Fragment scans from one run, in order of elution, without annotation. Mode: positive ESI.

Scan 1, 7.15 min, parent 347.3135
[113.127,22.6]
[133.082,21.0]
[151.094,51.6]
[152.094,23.1]
[203.068,16.7]
[205.072,15.6]
[227.782,29.0]
[233.203,17.7]
[251.218,15.1]
[252.244,26.3]
[264.807,19.4]
[284.949,25.3]
[285.211,22.0]
[285.776,17.2]
[289.272,15.1]
[302.209,22.6]
[304.910,19.4]
[305.108,21.5]
[309.237,34.9]
[313.248,25.8]
[327.238,21.5]
[345.240,100.0]

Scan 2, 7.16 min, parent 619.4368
[251.123,13.0]
[271.029,11.0]
[273.074,9.8]
[273.177,11.5]
[286.183,9.3]
[306.173,12.2]
[319.233,10.0]
[344.212,11.0]
[345.228,12.5]
[371.193,10.0]
[374.297,10.5]
[390.306,10.5]
[390.963,9.3]
[455.256,11.5]
[494.282,12.5]
[506.230,10.0]
[537.318,12.5]
[551.313,10.8]
[598.787,10.0]
[616.505,10.0]
[617.061,12.2]
[619.436,100.0]

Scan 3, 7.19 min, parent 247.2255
[97.118,5.2]
[99.048,23.4]
[100.852,15.6]
[123.088,12.6]
[128.950,14.1]
[136.047,11.9]
[160.052,6.7]
[163.147,10.4]
[173.157,16.4]
[174.093,21.9]
[182.859,13.8]
[191.179,11.5]
[209.185,15.6]
[229.216,100.0]
[230.192,17.5]
[230.220,16.4]
[231.219,11.5]
[236.776,14.1]
[245.064,11.5]
[245.219,14.5]
[247.225,22.7]

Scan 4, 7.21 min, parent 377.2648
[125.128,7.0]
[135.970,13.1]
[157.058,12.2]
[160.948,17.4]
[161.089,26.3]
[195.122,38.5]
[214.157,14.6]
[226.226,2.8]
[243.133,23.9]
[250.178,19.3]
[255.202,15.5]
[289.248,13.1]
[295.267,13.1]
[301.773,23.5]
[318.199,15.5]
[335.108,6.6]
[337.151,16.0]
[352.140,11.3]
[374.305,54.0]
[375.237,15.5]
[375.302,100.0]
[377.270,59.6]

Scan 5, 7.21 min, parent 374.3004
[164.980,7.5]
[239.836,8.3]
[248.145,8.7]
[249.961,3.0]
[250.203,4.6]
[262.068,6.9]
[295.260,13.3]
[309.210,8.7]
[326.209,9.1]
[337.276,5.1]
[341.316,7.7]
[345.195,10.1]
[354.284,5.5]
[355.272,9.5]
[370.422,3.2]
[370.690,3.4]
[371.357,7.9]
[372.235,9.5]
[372.278,3.0]
[372.332,5.9]
[372.363,7.3]
[374.301,100.0]

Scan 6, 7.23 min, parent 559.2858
[135.113,11.0]
[142.937,14.1]
[144.078,7.8]
[199.148,7.1]
[238.910,6.1]
[249.157,5.7]
[254.148,6.9]
[256.253,6.0]
[265.105,6.3]
[295.039,6.5]
[308.225,5.9]
[321.239,6.0]
[330.744,6.7]
[348.249,6.1]
[359.062,7.2]
[364.711,6.9]
[371.224,6.4]
[438.238,6.1]
[439.341,7.9]
[512.344,6.8]
[525.273,5.9]
[559.286,100.0]

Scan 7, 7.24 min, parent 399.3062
[115.975,4.5]
[116.072,4.2]
[132.995,4.5]
[146.140,5.7]
[259.166,6.5]
[268.904,4.9]
[285.185,7.2]
[296.291,5.9]
[301.207,5.9]
[308.703,4.6]
[334.253,3.9]
[335.243,4.9]
[347.091,6.1]
[358.097,4.2]
[367.983,5.3]
[379.320,4.8]
[380.391,4.2]
[397.199,15.8]
[397.270,6.5]
[397.702,4.5]
[397.759,4.4]
[399.307,100.0]

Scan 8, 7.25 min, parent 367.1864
[113.976,7.5]
[121.095,8.1]
[147.114,10.2]
[159.120,10.0]
[161.130,8.1]
[175.148,9.2]
[177.174,8.1]
[187.142,7.9]
[199.142,8.3]
[205.203,9.0]
[229.200,7.7]
[247.240,15.2]
[257.235,8.8]
[265.248,9.0]
[302.137,10.6]
[318.004,10.9]
[324.249,8.6]
[345.735,9.2]
[365.220,16.9]
[365.265,100.0]
[365.326,11.1]
[367.187,99.8]

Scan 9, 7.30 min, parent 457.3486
[112.990,14.2]
[144.110,15.9]
[162.977,21.0]
[170.102,15.0]
[230.265,15.0]
[253.153,14.2]
[272.230,25.3]
[308.194,14.6]
[313.119,15.5]
[313.210,15.9]
[323.183,15.0]
[328.294,21.9]
[341.092,18.5]
[370.224,15.0]
[388.230,13.3]
[390.913,13.3]
[398.314,15.0]
[432.263,20.6]
[454.171,13.3]
[454.315,13.3]
[454.778,14.2]
[457.351,100.0]

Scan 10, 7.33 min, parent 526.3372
[161.135,15.2]
[169.990,12.7]
[187.998,9.9]
[233.155,15.5]
[244.831,14.9]
[255.057,10.2]
[263.120,10.2]
[299.199,17.7]
[300.165,12.7]
[313.212,12.4]
[326.311,12.4]
[397.255,13.8]
[411.252,11.0]
[412.318,10.2]
[413.265,13.5]
[459.173,9.9]
[515.842,9.7]
[523.382,9.7]
[523.469,11.0]
[524.306,15.2]
[524.358,18.8]
[526.338,100.0]

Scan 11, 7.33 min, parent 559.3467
[125.135,14.2]
[142.938,24.6]
[177.110,28.2]
[213.998,10.1]
[239.091,11.7]
[265.161,11.4]
[283.178,26.6]
[285.171,10.1]
[285.282,19.8]
[303.114,10.4]
[307.018,12.9]
[329.306,10.4]
[435.289,10.1]
[435.377,12.7]
[461.381,13.5]
[479.394,100.0]
[480.330,16.2]
[480.396,41.6]
[481.386,15.5]
[481.410,12.4]
[497.755,14.7]
[526.342,11.4]

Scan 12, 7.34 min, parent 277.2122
[144.877,7.2]
[149.022,4.2]
[166.800,7.2]
[257.133,7.0]
[275.164,18.3]
[275.283,6.8]
[277.212,100.0]

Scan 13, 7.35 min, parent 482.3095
[162.089,10.0]
[177.108,10.2]
[199.103,8.4]
[237.220,6.7]
[303.276,10.2]
[315.048,8.2]
[321.810,6.3]
[327.152,5.4]
[335.334,7.7]
[352.193,7.5]
[352.257,7.9]
[367.193,5.6]
[389.214,6.3]
[420.317,6.1]
[441.284,8.2]
[471.810,10.5]
[479.338,9.4]
[479.375,6.1]
[479.763,6.5]
[479.831,8.8]
[480.351,5.9]
[482.314,100.0]

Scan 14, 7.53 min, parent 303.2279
[106.954,10.4]
[107.055,12.8]
[110.977,8.4]
[112.114,8.9]
[125.130,10.4]
[132.116,3.2]
[138.135,9.1]
[195.163,8.4]
[207.138,6.3]
[213.162,9.7]
[237.168,9.5]
[243.229,5.8]
[244.230,7.6]
[263.123,7.1]
[280.202,11.7]
[283.258,6.1]
[284.264,2.6]
[287.232,8.4]
[295.754,7.8]
[300.775,3.7]
[300.979,2.6]
[303.228,100.0]

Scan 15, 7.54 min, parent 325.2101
[95.085,6.8]
[133.096,4.7]
[143.032,7.1]
[162.147,6.7]
[164.122,4.5]
[165.131,5.8]
[180.996,5.0]
[213.761,8.0]
[225.225,4.5]
[245.223,4.7]
[261.247,8.1]
[264.244,5.1]
[266.215,5.7]
[277.229,9.5]
[281.182,8.1]
[287.206,5.3]
[299.179,5.1]
[300.185,6.1]
[322.339,4.5]
[323.193,6.0]
[323.264,8.5]
[325.212,100.0]

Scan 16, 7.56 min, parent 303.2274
[201.169,2.6]
[241.216,22.3]
[265.212,16.6]
[286.230,18.7]
[300.316,17.6]
[301.141,18.7]
[301.213,27.5]
[303.227,100.0]

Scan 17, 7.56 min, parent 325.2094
[94.080,7.7]
[171.138,10.7]
[181.167,8.8]
[193.165,12.9]
[198.151,9.9]
[208.165,9.0]
[218.195,7.2]
[219.214,9.6]
[231.223,6.1]
[246.234,8.3]
[264.244,9.4]
[275.910,2.6]
[277.204,5.9]
[281.138,2.9]
[282.144,6.4]
[287.201,7.5]
[313.072,7.7]
[320.918,3.9]
[322.077,6.8]
[323.146,4.4]
[323.246,14.5]
[325.212,100.0]

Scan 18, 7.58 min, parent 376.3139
[95.093,7.6]
[100.035,8.5]
[123.152,5.0]
[199.119,9.5]
[253.999,8.0]
[254.021,4.1]
[262.187,10.2]
[332.951,8.0]
[339.197,7.4]
[347.410,7.2]
[359.669,5.6]
[374.197,7.2]
[374.297,5.6]
[374.332,8.0]
[376.317,100.0]

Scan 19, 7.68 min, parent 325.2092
[117.067,3.3]
[137.126,4.0]
[139.112,4.7]
[155.106,4.0]
[167.145,3.2]
[177.161,4.2]
[187.145,3.5]
[234.967,3.5]
[238.190,4.6]
[244.215,4.1]
[245.881,4.7]
[261.077,4.2]
[261.218,4.6]
[262.223,4.3]
[277.225,3.1]
[279.232,11.4]
[281.880,3.3]
[282.235,5.1]
[282.261,5.1]
[299.886,3.9]
[309.905,4.1]
[325.211,100.0]

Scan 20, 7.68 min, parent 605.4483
[211.009,5.7]
[224.777,4.3]
[240.095,4.5]
[248.190,5.3]
[267.109,4.5]
[272.286,4.5]
[311.139,4.3]
[314.215,4.6]
[321.246,4.3]
[325.212,100.0]
[326.211,24.6]
[339.205,5.2]
[452.789,5.1]
[575.424,4.3]
[584.507,5.6]
[602.354,6.2]
[602.437,4.6]
[602.539,4.4]
[602.696,4.9]
[602.857,5.3]
[603.436,26.2]
[605.444,4.3]

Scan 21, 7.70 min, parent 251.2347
[95.080,48.9]
[120.049,22.2]
[123.117,31.1]
[139.150,44.4]
[147.116,57.8]
[149.132,55.6]
[151.141,36.7]
[152.154,42.2]
[163.152,36.7]
[177.164,44.4]
[195.182,45.6]
[203.923,32.2]
[210.088,32.2]
[227.906,43.3]
[233.226,100.0]
[234.231,43.3]
[245.124,7.8]
[249.112,40.0]
[249.154,36.7]
[249.187,33.3]
[249.251,26.7]

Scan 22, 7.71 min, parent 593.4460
[107.084,21.9]
[133.099,21.4]
[169.130,21.4]
[298.316,23.4]
[299.304,29.2]
[313.212,21.9]
[323.247,26.6]
[325.212,100.0]
[326.218,41.1]
[327.217,25.5]
[336.258,22.9]
[348.261,26.6]
[505.967,26.6]
[515.385,20.3]
[523.159,21.9]
[530.275,20.3]
[545.373,22.9]
[573.393,26.6]
[576.528,21.9]
[590.770,22.9]
[591.357,24.0]
[591.418,21.4]

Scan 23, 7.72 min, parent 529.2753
[159.100,11.3]
[176.116,11.8]
[182.193,12.6]
[255.231,10.3]
[267.233,12.9]
[283.152,13.6]
[287.202,12.9]
[301.214,11.3]
[330.122,11.3]
[355.250,10.3]
[363.143,10.3]
[386.229,11.8]
[387.246,10.3]
[397.262,10.0]
[402.224,10.0]
[449.387,11.1]
[512.457,11.8]
[527.140,11.3]
[527.181,10.5]
[527.282,14.6]
[527.579,10.8]
[529.277,100.0]

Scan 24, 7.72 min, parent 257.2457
[81.933,23.8]
[101.057,31.8]
[132.113,29.2]
[139.119,29.2]
[145.115,16.6]
[173.989,9.3]
[181.152,19.9]
[205.189,25.8]
[220.811,17.9]
[222.088,23.8]
[222.109,9.9]
[257.250,100.0]

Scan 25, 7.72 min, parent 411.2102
[142.937,13.7]
[181.860,12.3]
[202.048,12.6]
[249.207,10.8]
[250.210,7.9]
[264.193,9.9]
[289.259,11.4]
[290.181,9.1]
[299.190,10.2]
[301.215,12.9]
[327.159,9.9]
[330.154,11.7]
[331.149,7.9]
[345.185,9.9]
[345.229,7.3]
[347.270,9.4]
[356.788,12.0]
[391.279,12.9]
[395.471,9.4]
[408.277,8.5]
[409.230,17.5]
[411.214,100.0]

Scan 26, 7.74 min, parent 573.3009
[142.936,18.4]
[143.940,16.0]
[225.218,14.6]
[236.237,13.5]
[251.237,15.3]
[262.174,11.5]
[265.112,14.2]
[270.240,18.4]
[312.249,39.6]
[314.204,16.0]
[361.271,13.2]
[375.280,15.6]
[440.335,16.7]
[450.255,14.2]
[516.401,12.5]
[518.465,14.2]
[538.361,12.2]
[539.258,12.2]
[554.476,24.7]
[554.828,13.9]
[571.434,20.5]
[573.301,100.0]

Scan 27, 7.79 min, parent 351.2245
[121.918,13.5]
[150.103,23.7]
[281.152,32.7]
[283.148,26.9]
[303.262,17.9]
[313.291,23.7]
[328.398,6.4]
[329.301,27.6]
[331.301,23.7]
[334.351,18.6]
[348.271,37.2]
[349.220,22.4]
[349.270,51.3]
[349.338,24.4]
[351.224,100.0]

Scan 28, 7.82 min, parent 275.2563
[219.205,12.5]
[257.249,100.0]
[258.249,17.8]
[258.280,4.1]
[258.321,5.0]
[259.253,10.6]
[273.106,13.1]
[273.167,17.2]
[273.256,4.1]
[275.255,15.6]

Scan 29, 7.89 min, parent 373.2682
[120.049,10.7]
[184.891,12.2]
[287.703,8.3]
[318.778,11.0]
[328.838,10.4]
[355.056,4.6]
[357.302,11.9]
[367.322,12.5]
[371.209,10.4]
[371.261,10.7]
[371.311,8.6]
[373.269,100.0]

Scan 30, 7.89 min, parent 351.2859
[110.148,23.8]
[127.090,30.3]
[219.907,23.2]
[231.165,16.2]
[243.139,27.0]
[288.883,35.1]
[305.240,12.4]
[305.268,16.2]
[331.304,43.8]
[332.306,22.7]
[349.174,15.7]
[349.270,43.2]
[351.285,100.0]

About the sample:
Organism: Homo sapiens
Instrument: maXis
Study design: Skin swab samples were collected from 17 facial spots of one volunteer every day for 10 days to map the skin surface chemistry over time. Beauty products used by the subject were also analysed to relate skin molecules to product exposure.
Preparation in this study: Skin swabs extracted in 50% ethanol, analysed by LC-MS/MS on a Bruker maXis qTOF.
Material: facial skin swab
Time: day 2
Title: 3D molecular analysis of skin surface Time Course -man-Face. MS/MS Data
